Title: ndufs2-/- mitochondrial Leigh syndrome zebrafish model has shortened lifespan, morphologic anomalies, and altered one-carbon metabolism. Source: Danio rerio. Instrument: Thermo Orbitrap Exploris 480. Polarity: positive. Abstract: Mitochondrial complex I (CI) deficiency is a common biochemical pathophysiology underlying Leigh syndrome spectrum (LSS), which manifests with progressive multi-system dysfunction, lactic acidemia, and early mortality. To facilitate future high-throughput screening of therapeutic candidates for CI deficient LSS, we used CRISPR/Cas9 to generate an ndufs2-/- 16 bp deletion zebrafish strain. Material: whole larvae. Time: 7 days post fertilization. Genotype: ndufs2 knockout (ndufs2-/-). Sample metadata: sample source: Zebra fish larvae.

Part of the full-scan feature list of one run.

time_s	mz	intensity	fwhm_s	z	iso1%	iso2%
412	300.156	1.2e5	13	-	-	-
412	184.072	1.1e5	10	-	-	-
412	369.214	1.0e5	27	-	-	-
412	161.131	9.4e4	9	-	-	-
413	190.119	3.3e5	11	-	-	-
413	358.198	1.2e5	10	-	-	-
413	115.087	9.1e4	39	-	-	-
416	161.092	3.8e5	10	-	-	-
416	173.092	3.0e5	30	-	-	-
416	435.210	1.3e5	9	-	-	-
416	297.996	1.0e5	10	-	-	-
416	227.115	1.0e5	9	-	-	-
418	238.058	1.4e6	11	1	9	-
418	276.014	6.3e5	10	1	9	-
418	224.042	5.1e5	11	-	-	-
418	164.092	1.2e5	27	-	-	-
418	555.279	1.1e5	11	-	-	-
418	178.036	9.9e4	14	-	-	-
419	132.066	8.2e5	20	-	-	-
419	260.040	6.2e5	10	-	-	-
419	192.087	3.4e5	10	-	-	-
419	344.183	1.7e5	11	-	-	-
419	282.022	1.5e5	10	-	-	-
419	174.092	1.1e5	27	-	-	-
419	230.114	1.1e5	19	-	-	-
419	274.134	8.7e4	7	-	-	-
421	90.055	1.5e6	6	-	-	-
421	192.124	1.4e6	14	1	9	-
421	295.130	3.3e5	14	-	-	-
421	127.051	2.7e5	9	-	-	-
421	290.088	1.6e5	9	-	-	-
422	147.077	3.2e5	11	-	-	-
422	281.114	1.7e5	10	-	-	-
422	194.103	1.4e5	10	-	-	-
422	207.098	1.1e5	7	-	-	-
422	356.230	1.0e5	9	-	-	-
424	176.140	8.7e5	26	-	-	-
424	197.090	5.4e5	10	-	-	-
424	274.188	1.7e5	13	-	-	-
424	172.120	1.5e5	36	-	-	-
424	214.065	1.4e5	17	-	-	-
424	178.108	9.6e4	11	-	-	-
425	239.151	1.6e6	7	1	14	-
425	357.214	5.1e5	11	1	15	-
425	213.064	4.0e5	9	-	-	-
425	201.124	1.7e5	13	-	-	-
425	203.103	1.5e5	10	-	-	-
425	117.066	1.4e5	13	-	-	-
425	165.114	1.2e5	27	-	-	-
425	233.161	1.2e5	9	-	-	-
425	818.640	1.2e5	14	-	-	-
425	218.114	9.6e4	7	-	-	-
425	263.074	8.3e4	17	-	-	-
426	298.053	1.9e6	16	-	-	-
426	204.123	5.4e5	31	-	-	-
426	148.097	4.4e5	14	-	-	-
426	113.035	3.0e5	10	-	-	-
426	254.084	2.6e5	7	-	-	-
426	219.036	2.6e5	11	-	-	-
426	422.107	2.5e5	9	-	-	-
426	166.108	2.4e5	43	-	-	-
426	345.214	2.3e5	12	-	-	-
426	235.010	2.3e5	10	-	-	-
426	457.113	1.8e5	13	-	-	-
426	311.122	1.4e5	9	-	-	-
426	747.181	1.3e5	9	-	-	-
426	336.080	1.2e5	13	-	-	-
426	435.163	1.2e5	7	-	-	-
426	318.167	9.9e4	26	-	-	-
426	510.073	8.9e4	9	-	-	-
428	343.137	1.3e6	9	1	16	-
428	176.128	9.1e5	10	-	-	-
428	274.140	6.8e5	9	-	-	-
428	406.133	3.5e5	9	-	-	-
428	254.083	2.8e5	7	-	-	-
428	243.109	2.4e5	9	-	-	-
428	398.204	2.0e5	10	-	-	-
428	159.077	1.7e5	14	-	-	-
428	304.151	1.6e5	13	-	-	-
428	362.193	1.5e5	10	-	-	-
428	174.088	1.4e5	10	-	-	-
428	183.044	1.4e5	7	-	-	-
428	472.105	1.3e5	10	-	-	-
428	294.146	1.2e5	10	-	-	-
428	1116.227	1.2e5	17	-	-	-
428	274.117	1.2e5	9	-	-	-
428	559.120	1.1e5	9	-	-	-
428	407.167	9.5e4	7	-	-	-
428	168.102	9.4e4	21	-	-	-
428	772.276	9.1e4	36	-	-	-
428	466.100	8.9e4	6	-	-	-
429	551.134	1.0e6	11	1	20	-
429	357.153	8.9e5	9	1	15	-
429	176.165	8.7e5	33	-	-	-
429	529.140	4.9e5	10	-	-	-
429	380.045	4.7e5	9	-	-	-
429	268.133	4.1e5	20	-	-	-
429	277.068	4.0e5	11	-	-	-
429	396.019	3.8e5	9	-	-	-
429	177.087	3.4e5	9	-	-	-
